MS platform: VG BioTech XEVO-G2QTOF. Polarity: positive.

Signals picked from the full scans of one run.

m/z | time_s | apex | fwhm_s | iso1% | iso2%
548.232 | 648 | 1.7e2 | 1 | - | -
519.214 | 648 | 5.2e1 | 4 | - | -
609.287 | 648 | 1.5e2 | 2 | - | -
475.210 | 648 | 1.0e2 | 1 | - | -
580.250 | 648 | 7.3e1 | 3 | - | -
547.237 | 648 | 3.2e2 | 4 | - | -
606.253 | 649 | 3.5e2 | 5 | - | -
607.257 | 649 | 3.3e3 | 5 | 41 | 10
520.238 | 649 | 6.9e1 | 3 | - | -
548.207 | 649 | 5.3e1 | 3 | - | -
474.208 | 650 | 7.5e1 | 6 | - | -
579.274 | 652 | 2.4e1 | 2 | - | -
548.225 | 653 | 8.1e1 | 3 | - | -
606.261 | 654 | 1.8e2 | 2 | - | -
519.237 | 654 | 8.7e1 | 3 | - | -
609.261 | 655 | 3.6e2 | 2 | - | -
559.234 | 661 | 2.2e3 | 2 | - | -
500.218 | 661 | 7.8e1 | 3 | - | -
561.245 | 661 | 1.7e2 | 6 | - | -
460.209 | 663 | 6.3e1 | 7 | - | -
549.249 | 663 | 3.5e2 | 6 | 51 | -
563.260 | 663 | 1.7e2 | 5 | - | -
551.260 | 663 | 1.6e2 | 8 | - | -
499.212 | 663 | 1.4e2 | 6 | - | -
515.228 | 663 | 1.4e2 | 7 | - | -
486.216 | 663 | 8.9e1 | 4 | - | -
608.263 | 664 | 4.8e2 | 7 | - | -
485.228 | 664 | 3.5e2 | 8 | - | -
560.257 | 664 | 1.7e2 | 7 | - | -
503.196 | 665 | 6.7e1 | 5 | - | -
550.269 | 667 | 1.2e2 | 8 | - | -
486.188 | 667 | 6.8e1 | 8 | - | -
461.221 | 667 | 6.1e1 | 6 | - | -
609.271 | 667 | 1.7e4 | 7 | 45 | 9
591.262 | 667 | 2.8e3 | 6 | - | -
531.240 | 667 | 2.5e3 | 4 | 45 | -
515.242 | 667 | 5.9e2 | 8 | 37 | -
560.235 | 667 | 3.3e2 | 6 | - | -
593.260 | 667 | 2.4e2 | 5 | - | -
477.216 | 667 | 1.6e2 | 7 | - | -
612.303 | 667 | 5.9e1 | 7 | - | -
515.249 | 668 | 5.1e2 | 7 | - | -
485.237 | 668 | 4.5e2 | 4 | - | -
550.257 | 668 | 2.8e2 | 4 | - | -
476.217 | 668 | 2.6e2 | 7 | - | -
548.246 | 668 | 1.3e2 | 8 | - | -
476.203 | 668 | 8.9e1 | 6 | - | -
592.266 | 670 | 1.5e3 | 11 | - | -
505.223 | 670 | 6.7e2 | 6 | - | -
459.220 | 670 | 2.3e2 | 8 | - | -
474.229 | 670 | 8.5e1 | 5 | - | -
477.265 | 670 | 6.8e1 | 12 | - | -
493.244 | 670 | 5.9e1 | 9 | - | -
593.277 | 671 | 4.8e4 | 6 | 40 | -
533.255 | 671 | 5.8e3 | 6 | 42 | -
462.239 | 671 | 3.1e2 | 6 | - | -
473.241 | 671 | 2.6e2 | 4 | - | -
488.239 | 671 | 1.1e2 | 2 | - | -
448.224 | 671 | 1.1e2 | 6 | - | -
487.232 | 671 | 6.0e1 | 6 | - | -
460.221 | 672 | 7.6e2 | 7 | - | -
506.238 | 672 | 1.3e2 | 4 | - | -
565.285 | 672 | 1.2e2 | 4 | - | -
592.258 | 674 | 5.5e2 | 14 | - | -
595.295 | 675 | 3.9e2 | 2 | - | -
536.253 | 675 | 5.8e1 | 7 | - | -
605.278 | 679 | 1.1e3 | 5 | - | -
535.247 | 680 | 7.2e1 | 6 | - | -
505.212 | 684 | 2.0e2 | 4 | - | -
459.239 | 684 | 1.4e2 | 6 | - | -
532.254 | 684 | 8.5e1 | 9 | - | -
607.292 | 684 | 5.1e4 | 7 | 41 | 10
547.271 | 684 | 7.5e3 | 4 | 42 | 9
461.232 | 684 | 1.6e3 | 4 | - | -
460.224 | 684 | 1.1e3 | 3 | - | -
606.285 | 684 | 9.7e2 | 3 | - | -
474.232 | 684 | 2.3e2 | 3 | - | -
608.242 | 684 | 1.6e2 | 4 | - | -
515.240 | 684 | 1.3e2 | 2 | - | -
477.225 | 684 | 3.9e1 | 4 | - | -
459.215 | 685 | 4.3e2 | 4 | - | -
519.262 | 685 | 2.9e2 | 6 | 29 | -
433.231 | 685 | 2.2e2 | 4 | - | -
519.235 | 685 | 2.0e2 | 7 | - | -
434.240 | 685 | 1.8e2 | 4 | - | -
505.271 | 685 | 1.5e2 | 6 | - | -
611.309 | 685 | 1.2e2 | 6 | - | -
610.257 | 685 | 7.5e1 | 5 | - | -
491.204 | 685 | 6.0e1 | 6 | - | -
533.268 | 685 | 2.4e1 | 6 | - | -
447.263 | 687 | 2.2e1 | 6 | - | -
124.110 | 697 | 2.3e2 | 12 | - | -
124.112 | 702 | 3.0e2 | 10 | - | -
224.164 | 702 | 5.4e2 | 20 | 22 | -
93.068 | 703 | 4.7e1 | 11 | - | -
226.178 | 705 | 8.0e1 | 5 | - | -
124.114 | 711 | 1.6e2 | 9 | - | -
338.342 | 713 | 7.1e2 | 2 | - | -
111.114 | 714 | 2.2e1 | 2 | - | -
95.086 | 714 | 9.4e1 | 4 | - | -
